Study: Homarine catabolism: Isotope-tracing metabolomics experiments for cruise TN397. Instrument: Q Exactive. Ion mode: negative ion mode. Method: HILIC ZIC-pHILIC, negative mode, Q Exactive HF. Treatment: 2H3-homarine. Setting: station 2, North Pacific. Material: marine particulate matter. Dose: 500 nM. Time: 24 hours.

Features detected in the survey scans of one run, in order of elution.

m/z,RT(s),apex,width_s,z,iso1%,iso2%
207.9528,1085,4.7e4,17,-,-,-
208.9495,1087,5.4e4,45,-,-,-
213.0882,1087,4.6e4,9,-,-,-
107.0368,1090,9.6e4,14,-,-,-
200.0573,1090,5.3e4,28,-,-,-
199.0619,1090,5.1e4,36,-,-,-
131.0434,1090,4.6e4,7,-,-,-
162.0301,1090,4.5e4,30,-,-,-
98.9657,1092,4.6e5,10,-,-,-
61.0268,1092,9.9e4,37,-,-,-
230.1047,1092,4.5e4,15,-,-,-
76.9868,1093,5.8e5,4,-,-,-
177.0411,1093,6.5e4,8,-,-,-
222.9295,1093,4.9e4,18,-,-,-
120.0556,1094,5.9e5,46,-,-,-
149.0460,1094,2.3e5,41,-,-,-
84.0443,1094,8.6e4,15,-,-,-
123.0302,1094,5.8e4,18,-,-,-
114.0550,1094,4.6e4,10,-,-,-
81.0446,1095,5.9e5,7,-,-,-
61.1153,1095,2.5e5,12,-,-,-
125.0710,1095,5.1e4,71,-,-,-
61.0430,1095,5.4e4,7,-,-,-
61.9981,1096,1.1e5,73,-,-,-
135.0190,1096,5.8e4,42,-,-,-
135.0383,1098,5.2e4,5,-,-,-
61.0174,1099,5.3e5,7,-,-,-
213.0733,1099,7.7e4,7,-,-,-
82.0399,1100,5.7e5,32,-,-,-
131.0353,1100,5.1e5,47,-,-,-
124.0506,1100,4.5e5,57,-,-,-
112.0393,1100,8.8e4,37,-,-,-
148.0619,1100,7.6e4,44,-,-,-
205.1593,1100,5.5e4,128,-,-,-
99.0075,1100,4.4e4,5,-,-,-
255.1000,1100,4.3e4,14,-,-,-
116.0243,1101,2.2e5,50,-,-,-
134.8937,1101,6.5e4,7,-,-,-
156.9423,1101,5.8e4,95,-,-,-
211.0734,1101,4.9e4,7,-,-,-
89.9797,1101,4.3e4,12,-,-,-
122.0713,1102,4.7e4,45,-,-,-
113.0233,1102,4.5e4,25,-,-,-
86.0236,1104,4.8e5,64,-,-,-
155.0354,1104,5.9e4,30,-,-,-
127.0139,1104,5.3e4,38,-,-,-
85.0032,1104,4.3e4,7,-,-,-
114.0549,1105,4.9e4,12,-,-,-
194.9054,1106,6.2e4,35,-,-,-
88.0393,1106,4.7e4,9,-,-,-
241.0844,1107,4.7e4,20,-,-,-
139.0616,1107,4.8e4,19,-,-,-
134.9809,1111,2.0e5,66,-,-,-
98.9657,1112,4.2e5,14,-,-,-
117.0196,1112,1.2e5,6,-,-,-
177.0411,1112,6.8e4,7,-,-,-
119.0352,1112,6.2e4,65,-,-,-
226.0733,1112,4.7e4,24,-,-,-
168.0772,1112,4.6e4,12,-,-,-
230.1045,1112,4.5e4,13,-,-,-
112.0029,1113,5.0e4,19,-,-,-
141.0296,1114,6.7e4,69,-,-,-
228.0698,1114,5.6e4,18,-,-,-
156.0405,1114,4.8e4,8,-,-,-
215.0093,1114,4.4e4,10,-,-,-
165.0407,1115,5.3e4,15,-,-,-
171.1383,1115,5.0e4,14,-,-,-
207.9528,1115,4.7e4,14,-,-,-
214.0802,1116,8.7e4,44,-,-,-
226.8990,1116,4.5e4,44,-,-,-
115.0057,1117,6.3e4,84,-,-,-
61.0054,1117,5.2e4,9,-,-,-
164.0652,1118,4.8e4,15,-,-,-
108.0322,1118,4.3e4,18,-,-,-
61.0011,1119,4.1e5,9,-,-,-
111.0189,1119,2.4e5,7,-,-,-
61.1154,1119,2.4e5,20,-,-,-
99.0552,1119,5.0e4,36,-,-,-
110.0349,1120,5.0e5,60,-,-,-
76.9868,1120,4.7e5,6,-,-,-
162.0301,1120,5.1e4,28,-,-,-
123.0301,1120,4.5e4,7,-,-,-
61.0367,1120,8.9e4,18,-,-,-
93.0195,1120,5.6e4,30,-,-,-
177.0410,1120,4.4e4,4,-,-,-
118.0400,1121,4.2e5,105,-,-,-
133.9841,1121,1.6e5,119,-,-,-
66.0166,1121,6.8e4,18,-,-,-
148.0619,1121,5.9e4,18,-,-,-
135.0383,1121,4.6e4,15,-,-,-
61.0358,1122,9.8e4,29,-,-,-
113.0233,1122,5.9e4,15,-,-,-
121.0590,1122,5.5e4,42,-,-,-
138.9312,1123,1.6e5,12,-,-,-
194.9055,1124,5.5e4,5,-,-,-
213.0871,1124,4.8e4,5,-,-,-
158.9245,1125,4.1e5,12,-,-,-
78.9579,1125,1.3e5,12,-,-,-
228.0696,1125,4.4e4,7,-,-,-
158.0351,1126,6.0e4,40,-,-,-
109.0033,1126,4.5e4,21,-,-,-
61.0083,1127,5.6e4,12,-,-,-
141.0659,1127,5.0e4,8,-,-,-
61.0270,1128,8.9e4,14,-,-,-
278.8715,1128,4.4e4,7,-,-,-
61.0019,1133,2.7e5,7,-,-,-
119.0352,1133,5.4e4,19,-,-,-
149.9618,1135,5.7e4,86,-,-,-
122.0713,1136,5.6e4,15,-,-,-
256.9463,1136,4.7e4,14,-,-,-
95.0239,1137,5.4e5,77,-,-,-
76.9688,1137,1.1e5,35,-,-,-
164.0570,1137,5.9e4,7,-,-,-
207.0883,1137,5.8e4,16,-,-,-
168.0407,1137,5.8e4,13,-,-,-
158.0715,1137,5.5e4,55,-,-,-
171.1384,1137,5.1e4,34,-,-,-
82.0399,1138,5.9e5,15,-,-,-
99.0188,1138,3.6e5,124,-,-,-
126.0186,1138,5.5e4,23,-,-,-
139.0615,1138,4.7e4,12,-,-,-
61.0081,1138,4.5e4,10,-,-,-
196.0624,1140,6.4e4,57,-,-,-
227.0574,1140,5.0e4,11,-,-,-
114.0186,1141,2.2e5,130,-,-,-
135.0302,1141,1.0e5,34,-,-,-
94.9631,1141,6.1e4,29,-,-,-
232.0840,1141,4.9e4,9,-,-,-
112.0505,1141,4.5e4,15,-,-,-
114.0550,1141,4.4e4,8,-,-,-
134.0350,1142,5.2e5,126,-,-,-
86.0235,1142,4.8e5,16,-,-,-
214.0805,1142,9.1e4,19,-,-,-
208.9495,1142,6.0e4,61,-,-,-
182.0564,1142,5.5e4,11,-,-,-
143.0704,1142,4.3e4,14,-,-,-
213.0733,1143,7.1e4,12,-,-,-
145.0973,1143,6.7e4,13,-,-,-
61.0097,1145,5.1e4,10,-,-,-
81.0446,1146,5.8e5,6,-,-,-
157.0113,1146,7.0e4,156,-,-,-
199.0733,1146,4.5e4,18,-,-,-
89.9797,1148,5.2e4,40,-,-,-
172.9761,1149,9.9e4,62,-,-,-
68.0242,1149,4.3e4,6,-,-,-
177.0411,1150,5.2e4,13,-,-,-
82.0399,1151,5.6e5,7,-,-,-
88.0393,1151,6.4e4,8,-,-,-
162.0300,1152,5.9e4,15,-,-,-
149.9618,1152,5.7e4,32,-,-,-
125.0711,1154,6.8e4,13,-,-,-
82.0399,1155,5.4e5,4,-,-,-
171.0669,1155,3.5e5,197,-,-,-
186.0779,1155,2.2e5,80,-,-,-
96.0556,1155,2.0e5,157,-,-,-
137.0459,1155,1.0e5,11,-,-,-
203.0934,1155,7.4e4,11,-,-,-
225.0891,1155,6.8e4,71,-,-,-
243.1000,1155,5.6e4,6,-,-,-
203.0570,1155,5.1e4,16,-,-,-
121.0509,1156,5.0e5,171,-,-,-
152.0457,1156,1.7e5,80,-,-,-
140.0456,1156,1.7e5,120,-,-,-
61.0270,1156,1.1e5,41,-,-,-
116.0342,1156,8.5e4,25,-,-,-
159.0303,1156,8.4e4,17,-,-,-
143.0352,1156,7.3e4,8,-,-,-
204.0886,1156,6.6e4,23,-,-,-
85.0395,1156,6.6e4,12,-,-,-
199.0620,1156,6.1e4,76,-,-,-
99.0552,1156,5.0e4,37,-,-,-
61.0359,1157,1.1e5,5,-,-,-
155.0453,1157,5.4e4,62,-,-,-
92.0130,1157,4.8e4,49,-,-,-
61.0017,1158,2.7e5,7,-,-,-
241.0844,1158,4.7e4,9,-,-,-
61.0430,1159,6.5e4,32,-,-,-
137.0711,1159,5.1e4,14,-,-,-
76.9902,1161,4.1e5,77,-,-,-
214.0805,1161,9.4e4,16,-,-,-
205.1594,1162,5.3e4,23,-,-,-
222.9295,1162,4.5e4,6,-,-,-
131.0433,1162,4.3e4,22,-,-,-
190.0617,1164,4.7e4,13,-,-,-
66.0165,1164,4.4e4,9,-,-,-
61.0038,1165,9.6e4,28,-,-,-
61.0058,1165,6.6e4,5,-,-,-
149.0347,1165,6.2e4,65,-,-,-
117.9276,1165,5.0e4,19,-,-,-
242.1048,1165,4.3e4,14,-,-,-
207.0883,1166,5.4e4,32,-,-,-
93.0195,1166,5.2e4,39,-,-,-
115.0057,1167,6.0e4,70,-,-,-
80.0242,1168,6.2e4,57,-,-,-
61.0365,1168,5.6e4,5,-,-,-
171.1383,1169,4.7e4,9,-,-,-
82.0399,1171,5.8e5,19,-,-,-
61.0174,1171,5.0e5,9,-,-,-
137.0347,1171,2.3e5,81,-,-,-
117.0197,1171,1.6e5,7,-,-,-
